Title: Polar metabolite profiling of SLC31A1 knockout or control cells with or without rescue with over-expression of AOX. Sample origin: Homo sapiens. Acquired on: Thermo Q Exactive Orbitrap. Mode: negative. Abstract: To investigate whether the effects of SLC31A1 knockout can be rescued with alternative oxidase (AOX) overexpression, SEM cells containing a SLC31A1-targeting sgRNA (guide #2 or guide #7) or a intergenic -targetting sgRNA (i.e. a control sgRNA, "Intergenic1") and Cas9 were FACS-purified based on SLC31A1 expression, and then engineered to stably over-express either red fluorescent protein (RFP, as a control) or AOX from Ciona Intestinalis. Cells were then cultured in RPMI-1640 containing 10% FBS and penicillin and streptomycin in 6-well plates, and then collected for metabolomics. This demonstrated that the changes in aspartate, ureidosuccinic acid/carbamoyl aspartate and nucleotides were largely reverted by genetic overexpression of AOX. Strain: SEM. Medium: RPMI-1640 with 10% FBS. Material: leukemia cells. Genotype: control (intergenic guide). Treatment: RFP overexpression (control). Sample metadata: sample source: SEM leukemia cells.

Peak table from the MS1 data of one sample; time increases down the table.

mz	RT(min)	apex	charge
235.046	11.16	1.8e5	-
395.064	11.16	1.6e5	-
303.017	11.16	1.4e5	-
109.041	11.16	1.3e5	-
175.017	11.16	1.3e5	-
197.999	11.16	9.3e4	-
290.021	11.16	6.8e4	-
525.054	11.16	6.6e4	-
257.982	11.18	6.3e5	-
391.033	11.18	4.2e5	1
265.057	11.18	3.0e5	1
78.959	11.18	1.7e5	-
295.031	11.18	1.7e5	-
153.990	11.18	1.6e5	-
138.986	11.18	1.6e5	-
259.985	11.18	9.8e4	-
171.067	11.18	9.1e4	-
201.004	11.18	8.4e4	-
154.088	11.18	8.2e4	-
116.983	11.18	7.9e4	-
307.989	11.18	7.9e4	-
602.988	11.18	7.8e4	-
308.981	11.18	6.6e4	-
322.046	11.20	6.5e4	-
108.004	11.21	3.1e5	-
610.037	11.21	1.6e5	-
166.015	11.21	1.2e5	-
107.991	11.21	9.3e4	-
181.992	11.21	8.3e4	-
249.062	11.21	7.0e4	-
397.063	11.21	6.7e4	-
264.073	11.21	6.5e4	-
117.019	11.23	6.2e5	-
365.037	11.23	2.7e5	1
197.978	11.23	2.5e5	-
403.015	11.23	2.0e5	-
395.028	11.23	2.0e5	-
134.989	11.23	1.8e5	-
168.981	11.23	1.3e5	-
426.070	11.23	1.3e5	-
291.053	11.23	1.3e5	-
439.074	11.23	1.0e5	-
100.986	11.23	8.4e4	-
419.085	11.23	6.6e4	-
483.044	11.25	3.9e5	-
154.002	11.26	1.7e5	-
115.077	11.26	1.4e5	-
411.079	11.26	7.6e4	-
477.070	11.28	1.7e5	-
744.088	11.28	1.5e5	-
495.044	11.28	1.1e5	-
179.020	11.28	9.7e4	-
175.033	11.28	9.1e4	-
482.048	11.28	9.1e4	-
134.047	11.28	6.6e4	-
257.982	11.30	2.3e5	-
393.049	11.30	1.5e5	-
87.009	11.31	8.7e5	-
285.026	11.31	7.4e5	1
424.043	11.31	5.5e5	-
100.988	11.31	4.9e5	-
305.052	11.31	4.4e5	-
193.036	11.31	4.3e5	-
337.023	11.31	3.6e5	1
485.060	11.31	3.4e5	1
441.069	11.31	1.9e5	1
154.004	11.31	1.7e5	-
126.020	11.31	1.1e5	-
440.999	11.31	1.1e5	-
241.036	11.31	1.0e5	-
187.025	11.31	1.0e5	-
441.089	11.31	8.5e4	-
329.052	11.31	7.7e4	-
140.981	11.31	7.3e4	-
157.015	11.31	7.3e4	-
440.074	11.31	7.2e4	-
336.026	11.33	8.7e4	-
497.059	11.33	7.2e4	-
439.034	11.33	2.2e5	1
87.045	11.33	9.4e4	-
157.051	11.33	9.1e4	-
247.007	11.33	8.2e4	-
118.030	11.33	7.9e4	-
101.061	11.33	7.2e4	-
135.045	11.33	6.5e4	-
280.040	11.35	1.3e5	-
371.539	11.35	1.1e5	-
643.120	11.35	8.5e4	1
484.064	11.35	8.1e4	-
426.042	11.36	3.1e5	-
410.103	11.36	2.4e5	-
245.030	11.36	2.4e5	-
345.059	11.36	2.3e5	-
88.985	11.36	2.2e5	-
417.052	11.36	2.0e5	-
380.052	11.36	1.8e5	-
355.052	11.36	9.8e4	-
353.054	11.36	9.2e4	-
153.946	11.36	7.7e4	-
169.014	11.36	7.4e4	-
165.031	11.36	7.2e4	-
523.074	11.36	7.0e4	-
273.061	11.36	7.0e4	-
138.986	11.36	6.6e4	-
108.045	11.36	6.5e4	-
229.977	11.36	6.5e4	-
383.065	11.38	7.7e4	-
89.991	11.39	1.2e6	-
100.988	11.39	7.6e5	-
381.049	11.39	7.5e5	1
265.020	11.39	3.1e5	-
257.982	11.39	3.0e5	-
301.021	11.39	2.4e5	1
165.048	11.39	2.2e5	-
165.047	11.39	1.7e5	-
338.967	11.39	1.5e5	-
381.079	11.39	1.3e5	-
164.985	11.39	8.9e4	-
235.010	11.39	8.8e4	-
301.069	11.39	7.2e4	-
281.015	11.39	7.2e4	-
354.069	11.39	7.2e4	-
189.021	11.39	7.1e4	-
441.050	11.41	4.9e5	1
90.992	11.41	6.3e5	-
88.985	11.41	4.6e5	-
89.010	11.41	3.1e5	-
233.011	11.41	2.6e5	-
128.968	11.41	2.1e5	-
277.018	11.41	1.4e5	-
399.058	11.41	1.3e5	-
148.033	11.41	1.1e5	-
375.058	11.41	1.1e5	-
269.015	11.41	1.1e5	-
323.007	11.41	7.4e4	-
153.019	11.41	7.3e4	-
229.083	11.41	6.8e4	-
392.054	11.41	6.7e4	-
298.917	11.43	1.2e6	-
306.016	11.43	1.1e6	-
304.996	11.43	7.4e5	1
426.058	11.43	5.6e5	-
263.022	11.43	3.5e5	1
322.971	11.43	3.0e5	1
304.000	11.43	2.0e5	-
290.948	11.43	1.6e5	1
365.018	11.43	1.5e5	1
261.006	11.43	1.3e5	-
429.059	11.43	1.2e5	-
254.991	11.43	6.9e4	-
132.995	11.44	3.1e5	-
215.056	11.44	2.4e5	-
336.058	11.44	2.3e5	-
89.011	11.44	2.3e5	-
235.027	11.44	2.2e5	-
443.014	11.44	2.2e5	-
340.983	11.44	2.1e5	1
155.035	11.44	1.8e5	-
161.027	11.44	1.4e5	-
419.068	11.44	1.0e5	-
200.953	11.44	8.7e4	-
410.991	11.44	8.4e4	-
154.947	11.44	8.2e4	-
262.026	11.44	7.6e4	-
409.100	11.46	1.3e6	-
87.009	11.46	8.3e5	-
110.970	11.46	3.1e5	-
204.980	11.46	2.1e5	-
165.033	11.46	2.0e5	-
201.041	11.46	1.8e5	-
273.006	11.46	1.8e5	-
202.942	11.46	1.7e5	-
245.011	11.46	1.7e5	-
467.086	11.46	1.2e5	-
408.047	11.46	1.2e5	-
149.954	11.46	1.1e5	-
461.094	11.46	9.5e4	-
260.010	11.46	8.3e4	-
300.914	11.46	8.0e4	-
144.946	11.46	7.9e4	-
364.021	11.46	7.4e4	-
418.960	11.48	1.5e5	-
299.917	11.48	1.2e5	-
204.999	11.49	4.3e5	-
88.991	11.49	4.1e5	-
108.004	11.49	3.5e5	-
364.053	11.49	2.1e5	-
221.939	11.49	2.1e5	-
200.966	11.49	2.1e5	-
129.031	11.49	6.8e4	-
321.008	11.51	3.2e5	-
186.965	11.51	1.5e5	-
165.067	11.51	7.8e4	-
228.997	11.51	7.3e4	-
259.008	11.51	7.3e4	-
272.010	11.51	7.0e4	-
257.982	11.54	2.4e5	-
88.992	11.54	2.1e5	-
235.010	11.54	1.5e5	-
305.063	11.54	1.4e5	-
292.068	11.54	9.4e4	-
84.009	11.54	8.7e4	-
203.020	11.56	9.4e5	1
210.973	11.56	2.8e5	-
231.015	11.56	2.3e5	-
588.077	11.56	1.5e5	-
197.999	11.56	1.2e5	-
88.993	11.56	9.6e4	-
251.078	11.56	8.1e4	-
151.051	11.56	7.4e4	-
409.044	11.59	2.8e5	1
393.048	11.59	1.6e5	-
187.025	11.59	1.6e5	-
611.151	11.59	1.3e5	1
198.060	11.59	1.2e5	-
165.049	11.59	9.5e4	-
209.976	11.59	7.4e4	-
317.064	11.59	6.9e4	-
363.094	11.61	1.4e5	1
245.078	11.62	8.2e4	-
99.020	11.62	8.0e4	-
441.089	11.62	7.9e4	-
452.081	11.64	8.1e4	-
96.960	11.64	9.0e5	-
397.043	11.64	8.6e4	-
425.095	11.67	4.5e5	1
617.157	11.67	3.6e5	1
288.950	11.67	2.0e5	-
308.979	11.67	1.9e5	-
320.063	11.67	1.7e5	-
142.015	11.67	1.5e5	-
118.942	11.67	1.3e5	-
308.073	11.67	1.2e5	-
231.051	11.67	1.1e5	-
611.114	11.67	1.0e5	1
261.073	11.67	1.0e5	-
328.980	11.67	1.0e5	-
304.982	11.67	9.4e4	-
138.002	11.67	8.4e4	-
174.041	11.67	7.2e4	-
96.960	11.69	1.3e6	-
89.024	11.69	8.1e5	-
313.004	11.69	7.7e5	1
87.009	11.69	6.3e5	-
513.091	11.69	5.1e5	1
293.052	11.69	5.1e5	1
335.063	11.69	4.1e5	1
186.005	11.69	2.3e5	-
124.017	11.69	1.7e5	-
391.053	11.69	1.4e5	-
272.041	11.69	1.3e5	-
391.033	11.69	1.2e5	-
306.998	11.69	1.2e5	-
459.078	11.69	1.2e5	1
154.047	11.69	1.0e5	-
216.910	11.69	9.4e4	-
200.998	11.69	8.9e4	-
579.104	11.69	8.4e4	1
112.012	11.69	6.8e4	-
102.020	11.69	6.6e4	-
112.004	11.69	6.4e4	-
365.037	11.71	3.1e5	-
511.075	11.71	1.2e5	-
512.095	11.71	9.6e4	-
154.014	11.72	8.7e5	-
217.036	11.72	5.3e5	1
213.982	11.72	4.9e5	1
312.008	11.72	2.0e5	-
251.962	11.72	1.2e5	-
143.035	11.72	1.0e5	-
194.928	11.72	9.4e4	-
150.002	11.72	7.5e4	-
87.045	11.72	7.3e4	-
153.990	11.74	2.1e5	-
125.024	11.74	2.0e5	-
504.930	11.74	1.9e5	1
347.026	11.74	1.8e5	-
78.959	11.74	1.2e5	-
215.020	11.74	9.8e4	-
211.002	11.74	9.3e4	-
351.038	11.76	4.2e5	1
350.042	11.76	1.0e5	-
87.009	11.77	6.4e5	-
362.085	11.77	4.6e5	-
153.945	11.77	1.5e5	-
362.052	11.77	1.3e5	-
135.057	11.77	1.1e5	-
154.088	11.77	7.8e4	-
108.004	11.79	7.5e5	-
233.030	11.79	1.8e5	-
261.025	11.79	1.2e5	-
171.067	11.79	8.8e4	-
539.985	11.79	7.8e4	-
127.077	11.79	6.6e4	-
443.021	11.82	3.1e5	1
198.060	11.82	3.0e5	-
100.988	11.82	1.7e5	-
305.063	11.82	1.2e5	-
229.036	11.82	7.8e4	-
129.092	11.82	7.7e4	-
185.112	11.82	7.1e4	-
280.983	11.82	6.8e4	-
153.990	11.85	5.1e5	-
244.046	11.85	4.4e5	1
197.912	11.85	3.6e5	-
439.054	11.85	2.9e5	-
449.075	11.85	2.7e5	1
318.047	11.85	2.3e5	-
351.057	11.85	2.2e5	-
390.982	11.85	1.8e5	-
198.064	11.85	1.7e5	-
300.036	11.85	1.6e5	-
471.100	11.85	1.5e5	1
161.036	11.85	1.0e5	-
185.009	11.85	9.4e4	-
438.058	11.85	9.3e4	-
159.066	11.85	8.0e4	-
389.986	11.85	8.0e4	-
413.095	11.85	7.5e4	-
448.078	11.85	6.6e4	-
154.002	11.87	4.3e5	-
139.994	11.87	1.5e5	-
123.994	11.87	1.2e5	-
290.968	11.87	1.1e5	-
73.029	11.87	1.1e5	-
309.965	11.87	1.1e5	-
419.084	11.87	1.0e5	-
426.070	11.87	9.0e4	-
164.018	11.87	8.8e4	-
379.070	11.87	6.9e4	-
221.030	11.87	6.7e4	-
527.068	11.87	6.6e4	-
99.020	11.87	6.5e4	-
108.004	11.90	1.2e6	1
136.994	11.90	9.1e5	-
197.996	11.90	8.7e5	-
87.009	11.90	6.3e5	-
125.007	11.90	5.1e5	-
110.991	11.90	5.0e5	-
154.997	11.90	4.0e5	-
124.994	11.90	3.5e5	-
219.969	11.90	1.9e5	-
98.490	11.90	1.8e5	-
96.004	11.90	1.2e5	-
124.998	11.90	1.0e5	-
338.045	11.90	9.3e4	-
320.034	11.90	7.2e4	-
126.986	11.90	6.9e4	-
361.053	11.90	6.8e4	-
122.991	11.92	1.4e6	-
198.986	11.92	7.0e5	-
151.994	11.92	6.4e5	-
135.986	11.92	5.2e5	-
107.991	11.92	2.6e5	-
154.994	11.92	2.1e5	-
154.985	11.92	1.5e5	-
168.984	11.92	1.2e5	-
458.903	11.92	1.2e5	1
182.994	11.92	1.0e5	-
422.067	11.92	9.2e4	-
243.014	11.92	7.4e4	-
310.989	11.92	6.6e4	-
197.994	11.95	8.2e5	-
138.986	11.95	5.3e5	-
153.991	11.95	4.0e5	-
197.915	11.95	3.4e5	-
156.996	11.95	2.5e5	-
294.994	11.95	1.7e5	1
276.988	11.95	1.4e5	-
583.117	11.95	1.4e5	1
197.957	11.95	1.4e5	-
112.012	11.95	1.1e5	-
198.014	11.95	1.1e5	-
110.000	11.95	1.0e5	-
119.035	11.95	9.7e4	-
248.013	11.95	8.8e4	-
246.023	11.95	6.5e4	-
278.060	11.95	6.5e4	-
153.947	11.97	2.2e5	-
229.959	11.97	1.6e5	-
185.009	11.97	1.6e5	-
121.041	11.97	9.2e4	-
229.977	11.97	9.1e4	-
84.009	11.97	8.7e4	-
165.067	11.97	7.9e4	-
86.025	11.97	7.7e4	-
260.049	11.97	7.6e4	-
360.030	11.97	7.1e4	-
338.990	12.00	4.8e5	1
421.063	12.00	4.8e5	-
203.020	12.00	1.3e5	-
599.112	12.00	1.3e5	-
185.112	12.00	9.4e4	-
156.004	12.00	8.8e4	-
114.020	12.00	8.5e4	-
154.088	12.00	6.5e4	-
247.010	12.02	5.3e5	-
453.089	12.02	7.7e5	1
99.009	12.02	5.5e5	-
359.026	12.02	5.2e5	-
